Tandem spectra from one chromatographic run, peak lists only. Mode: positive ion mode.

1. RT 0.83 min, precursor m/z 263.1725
<pre>
84.0435|15
110.0705|27
143.1185|8
147.1143|9
157.1334|100
158.1381|13
169.0586|8
185.1276|57
227.1160|27
244.1637|61
</pre>

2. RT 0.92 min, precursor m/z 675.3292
<pre>
203.1051|6
227.1016|6
241.1273|21
244.1229|7
247.1176|5
344.1763|5
436.2303|5
444.2498|4
673.3202|6
675.3314|100
</pre>

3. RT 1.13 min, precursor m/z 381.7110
<pre>
110.0710|37
118.0879|14
136.0748|12
156.0785|28
188.0673|14
205.0974|13
240.1342|13
292.1329|13
380.1893|100
381.7122|12
</pre>

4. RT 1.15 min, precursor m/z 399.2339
<pre>
116.0678|6
158.0923|15
159.0936|4
175.1180|13
188.0685|25
189.0744|6
197.1273|11
205.0952|29
206.0989|7
399.2336|100
</pre>

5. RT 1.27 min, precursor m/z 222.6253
<pre>
85.0732|22
86.0907|25
115.0802|29
130.0180|20
130.0505|100
130.0834|21
173.1175|35
183.1518|37
201.1123|47
214.1593|22
</pre>

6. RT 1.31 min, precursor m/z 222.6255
<pre>
84.0407|32
115.0827|28
130.0481|100
173.1065|40
173.1282|75
174.1353|37
182.0804|30
185.0787|31
185.1627|43
201.1262|90
</pre>

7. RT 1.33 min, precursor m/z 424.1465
<pre>
84.0444|54
102.0527|62
120.0826|57
130.0492|100
147.0735|88
197.1248|38
244.1270|69
264.0974|42
277.1173|38
345.1586|48
</pre>

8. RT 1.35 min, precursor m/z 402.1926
<pre>
102.0531|38
148.0600|95
186.0866|29
203.1032|51
205.0964|29
217.0773|29
230.1135|40
235.0897|50
332.1452|100
400.2169|43
</pre>

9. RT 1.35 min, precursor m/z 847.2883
<pre>
276.1328|12
310.1056|10
328.1264|16
345.1539|13
439.1444|11
444.2448|10
474.1838|36
603.2391|8
749.3038|10
847.2817|100
</pre>

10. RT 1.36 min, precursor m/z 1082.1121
<pre>
144.0797|63
145.0834|4
161.1071|100
162.1087|12
922.0129|4
</pre>

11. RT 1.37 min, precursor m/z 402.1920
<pre>
148.0594|100
201.1244|29
203.1039|23
229.1190|27
230.1204|27
235.0957|56
332.1418|72
373.1704|24
393.1895|21
400.2311|35
</pre>

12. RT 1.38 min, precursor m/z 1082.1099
<pre>
144.0802|52
145.0822|5
161.1060|100
162.1109|13
922.0123|5
</pre>

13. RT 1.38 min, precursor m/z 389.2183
<pre>
144.0817|100
145.0846|12
161.1068|67
162.1049|12
173.1283|8
187.1060|19
203.1028|39
244.1313|9
372.1731|8
387.2250|10
</pre>

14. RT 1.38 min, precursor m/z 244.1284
<pre>
95.0887|20
120.0672|23
147.1150|14
167.0835|12
169.0687|13
169.1206|17
181.0974|27
183.1495|14
191.1415|14
244.1291|100
</pre>

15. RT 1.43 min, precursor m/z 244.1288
<pre>
116.0717|37
129.1006|72
130.0874|43
147.1075|74
175.1155|46
181.0970|67
217.1277|63
226.1258|100
229.1155|39
229.1517|37
</pre>

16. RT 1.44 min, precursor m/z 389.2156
<pre>
144.0805|100
161.1084|79
162.1067|14
175.1102|12
185.1271|10
187.1104|22
194.1208|10
203.0801|22
203.1006|48
387.2330|16
</pre>

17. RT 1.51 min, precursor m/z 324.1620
<pre>
86.0966|8
183.1476|27
213.0842|11
229.1196|7
229.1528|53
230.1537|10
271.1478|13
272.1344|100
273.1380|9
301.1640|16
</pre>

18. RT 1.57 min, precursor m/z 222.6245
<pre>
84.0428|16
115.0842|22
130.0491|100
131.0540|6
173.1280|43
174.1282|7
185.1627|5
201.1219|23
213.0859|5
213.1576|6
</pre>

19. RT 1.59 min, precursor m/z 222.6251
<pre>
84.0434|33
115.0865|40
116.0733|6
130.0488|100
131.0489|6
173.1273|54
185.1674|8
199.1073|8
201.1222|27
202.1264|10
</pre>

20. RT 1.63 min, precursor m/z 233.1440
<pre>
86.0966|100
110.0708|63
120.0793|50
129.0938|49
138.0546|56
166.0605|73
178.1316|94
207.1141|95
216.1218|61
233.1441|84
</pre>

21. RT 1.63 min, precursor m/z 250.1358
<pre>
110.0698|23
120.0815|100
121.0835|24
130.0484|11
156.0770|77
191.1272|12
219.1131|12
219.1456|33
235.1144|46
236.1181|11
</pre>

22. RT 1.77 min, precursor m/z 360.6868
<pre>
110.0707|40
116.0705|100
129.1015|33
156.0741|13
187.1431|13
226.1154|16
227.1765|31
229.1326|13
251.1480|19
360.6856|40
</pre>

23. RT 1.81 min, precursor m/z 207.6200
<pre>
84.0472|13
102.0573|9
115.0858|20
130.0497|100
143.1178|42
147.0766|7
171.0748|10
171.1098|12
172.0754|9
176.0915|9
</pre>

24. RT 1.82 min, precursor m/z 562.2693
<pre>
173.1274|14
187.1439|16
215.1064|14
215.1397|28
244.1287|58
245.1352|25
249.0699|17
331.1652|22
560.2770|14
562.2687|100
</pre>

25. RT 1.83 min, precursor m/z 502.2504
<pre>
199.1028|14
227.0991|30
229.1133|17
244.0916|21
244.1270|23
261.1197|14
331.1620|24
344.1796|100
500.2746|16
502.2508|49
</pre>

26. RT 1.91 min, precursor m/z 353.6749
<pre>
106.0501|35
110.0725|56
120.0790|55
129.1016|57
175.0911|100
203.0766|53
235.1041|45
244.1282|41
244.1677|52
260.1973|54
</pre>

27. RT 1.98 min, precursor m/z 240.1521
<pre>
86.0958|55
156.0751|100
166.0587|36
199.1789|69
207.1232|15
227.1774|22
234.1148|15
235.1189|69
236.1191|22
240.1542|17
</pre>

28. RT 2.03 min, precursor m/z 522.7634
<pre>
148.0619|19
217.1142|42
244.1243|20
244.1621|43
261.1222|28
332.1441|73
341.2166|100
520.2505|22
521.2394|20
522.7621|25
</pre>

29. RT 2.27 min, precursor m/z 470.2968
<pre>
181.0954|62
183.1454|22
211.1444|27
213.1242|17
229.1003|47
244.1293|35
245.1092|30
468.2099|22
468.2635|19
470.2980|100
</pre>

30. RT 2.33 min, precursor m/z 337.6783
<pre>
120.0817|12
130.0482|11
143.1174|68
169.1329|12
171.1119|100
227.1016|16
233.1305|24
244.1293|98
244.1668|19
261.1221|14
</pre>

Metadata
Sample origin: Staphylococcus epidermidis
Acquired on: maXis
This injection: extract: methanol; medium: Tryptic Soy Broth; material: bacterial culture supernatant extract; setting: healthy human skin isolate
Project: Staphylococcus healthy skin isolates
